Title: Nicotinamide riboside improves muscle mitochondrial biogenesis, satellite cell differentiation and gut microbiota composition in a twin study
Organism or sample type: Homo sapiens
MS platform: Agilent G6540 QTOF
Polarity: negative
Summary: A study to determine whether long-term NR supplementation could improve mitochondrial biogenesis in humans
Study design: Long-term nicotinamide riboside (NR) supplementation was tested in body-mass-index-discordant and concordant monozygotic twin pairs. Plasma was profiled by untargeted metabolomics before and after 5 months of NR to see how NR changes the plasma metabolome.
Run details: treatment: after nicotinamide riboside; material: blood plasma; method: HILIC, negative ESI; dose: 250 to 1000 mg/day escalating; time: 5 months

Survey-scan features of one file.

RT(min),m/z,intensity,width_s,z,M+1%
0.20,899.005,1.4e3,10,-,-
0.20,991.005,1.1e3,14,-,-
0.21,957.005,1.4e3,88,-,-
0.21,209.004,1.1e3,13,-,-
0.24,1057.006,1.2e3,42,-,-
0.25,1109.009,1.1e3,9,-,-
0.25,1105.004,1.1e3,17,-,-
0.26,1053.006,1.1e3,18,-,-
0.27,1017.007,1.2e3,18,-,-
0.28,891.004,1.4e3,13,-,-
0.29,252.988,1.4e3,9,-,-
0.30,1045.003,1.2e3,7,-,-
0.32,252.984,1.2e3,6,-,-
0.34,212.990,1.3e3,5,-,-
0.34,1075.005,1.2e3,7,-,-
0.35,899.002,1.5e3,70,-,-
0.37,985.006,1.3e3,10,-,-
0.37,997.002,1.2e3,12,-,-
0.38,92.007,1.2e3,18,-,-
0.38,981.005,1.2e3,13,-,-
0.40,247.000,1.4e3,7,-,-
0.45,977.005,1.4e3,69,-,-
0.45,963.005,1.3e3,68,-,-
0.45,999.004,1.2e3,45,-,-
0.46,1087.001,1.1e3,13,-,-
0.47,254.990,1.5e3,11,-,-
0.47,1017.006,1.2e3,21,-,-
0.47,1129.008,1.1e3,15,-,-
0.48,968.007,1.2e3,87,-,-
0.49,92.007,1.4e3,27,-,-
0.49,1041.007,1.2e3,26,-,-
0.50,1021.001,1.1e3,5,-,-
0.50,1095.005,1.1e3,7,-,-
0.51,911.003,1.4e3,15,-,-
0.51,985.004,1.2e3,27,-,-
0.51,1151.010,1.1e3,7,-,-
0.52,252.984,1.4e3,5,-,-
0.52,208.986,1.3e3,26,-,-
0.52,991.005,1.3e3,67,-,-
0.52,209.003,1.2e3,17,-,-
